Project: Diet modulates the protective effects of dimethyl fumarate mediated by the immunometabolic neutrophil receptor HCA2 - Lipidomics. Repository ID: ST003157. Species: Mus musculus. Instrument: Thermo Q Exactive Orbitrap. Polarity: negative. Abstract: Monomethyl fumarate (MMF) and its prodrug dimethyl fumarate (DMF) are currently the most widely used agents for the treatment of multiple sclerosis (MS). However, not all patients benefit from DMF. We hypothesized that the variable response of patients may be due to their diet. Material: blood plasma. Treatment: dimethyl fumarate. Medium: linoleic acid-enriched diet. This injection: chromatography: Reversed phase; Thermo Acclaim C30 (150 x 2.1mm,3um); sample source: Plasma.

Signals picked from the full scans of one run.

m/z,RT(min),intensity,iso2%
802.348,2.27,6.2e4,-
1147.352,2.27,5.5e4,-
439.204,2.27,5.4e4,-
596.261,2.27,5.4e4,-
379.156,2.27,5.1e4,-
295.227,2.27,4.9e4,-
391.285,2.32,9.0e5,-
1086.589,2.32,2.2e5,-
687.276,2.32,1.8e5,-
502.271,2.32,1.7e5,-
277.217,2.32,1.3e5,-
550.314,2.32,9.8e4,-
544.268,2.32,6.9e4,-
595.288,2.37,7.4e5,-
1005.615,2.37,4.9e5,-
353.200,2.37,4.8e5,-
1079.632,2.37,3.5e5,-
421.226,2.37,3.3e5,-
323.222,2.37,1.9e5,-
339.199,2.37,1.4e5,-
424.246,2.37,1.4e5,-
1073.603,2.37,1.4e5,-
337.238,2.37,7.9e4,-
606.302,2.41,6.7e5,-
429.300,2.41,4.9e5,-
1055.632,2.41,3.9e5,-
327.232,2.46,8.2e5,-
1031.631,2.46,7.9e5,-
656.356,2.46,3.5e5,-
253.217,2.46,2.2e5,-
556.325,2.50,9.7e5,-
1698.992,2.50,4.1e5,-
1601.980,2.56,6.5e5,-
1200.651,2.56,6.1e5,-
450.262,2.56,5.9e5,-
578.301,2.56,5.6e5,-
293.178,2.56,4.4e5,-
1694.978,2.60,1.1e6,58
602.345,2.60,1.0e6,-
1539.942,2.65,7.9e5,-
2215.306,2.65,7.1e5,-
505.257,2.65,7.1e5,-
466.293,2.68,5.9e5,-
576.330,2.68,5.7e5,-
1219.635,2.72,8.0e5,-
645.013,2.72,4.3e5,-
646.009,2.72,3.0e5,-
315.041,2.79,3.1e5,-
492.309,2.82,9.0e5,-
1245.649,2.82,3.4e5,-
1631.022,2.90,1.0e6,-
1606.010,2.90,7.2e5,-
329.248,2.90,5.9e5,-
1656.028,2.90,5.8e5,-
634.372,2.90,5.7e5,-
1177.663,2.90,5.5e5,-
1221.650,2.90,4.1e5,-
676.305,2.90,2.8e5,-
658.333,2.94,9.3e5,-
604.362,2.94,4.7e5,-
329.046,2.94,4.1e5,-
1203.679,2.94,3.3e5,-
584.299,3.00,1.0e6,-
503.297,3.06,5.0e5,-
1171.637,3.06,4.3e5,-
530.304,3.10,8.8e5,-
1625.998,3.10,7.6e5,-
1049.678,3.10,6.8e5,-
487.290,3.10,3.8e5,-
1075.691,3.14,4.6e5,-
997.625,3.18,4.9e5,-
509.287,3.18,4.8e5,-
2128.369,3.18,4.5e5,-
1651.012,3.22,7.6e5,-
556.339,3.22,6.2e5,-
572.383,3.25,1.1e6,-
1633.036,3.25,9.9e5,-
506.285,3.25,9.3e5,-
1031.630,3.25,7.0e5,-
507.273,3.25,3.0e5,-
2651.712,3.29,9.6e5,-
1131.720,3.29,5.3e5,-
558.314,3.29,4.7e5,-
1224.669,3.36,6.9e5,-
1745.014,3.36,6.6e5,-
484.330,3.36,5.3e5,-
1057.647,3.36,5.3e5,-
1291.654,3.36,4.5e5,-
1386.690,3.36,3.7e5,-
698.391,3.36,2.8e5,-
702.320,3.39,6.1e5,-
489.259,3.39,3.0e5,-
865.343,3.39,3.0e5,-
1926.170,3.44,4.9e5,74
1970.196,3.44,4.4e5,-
2015.224,3.44,3.9e5,-
1114.712,3.44,3.2e5,-
2058.248,3.44,2.9e5,-
546.280,3.44,2.8e5,-
1181.695,3.44,1.7e5,-
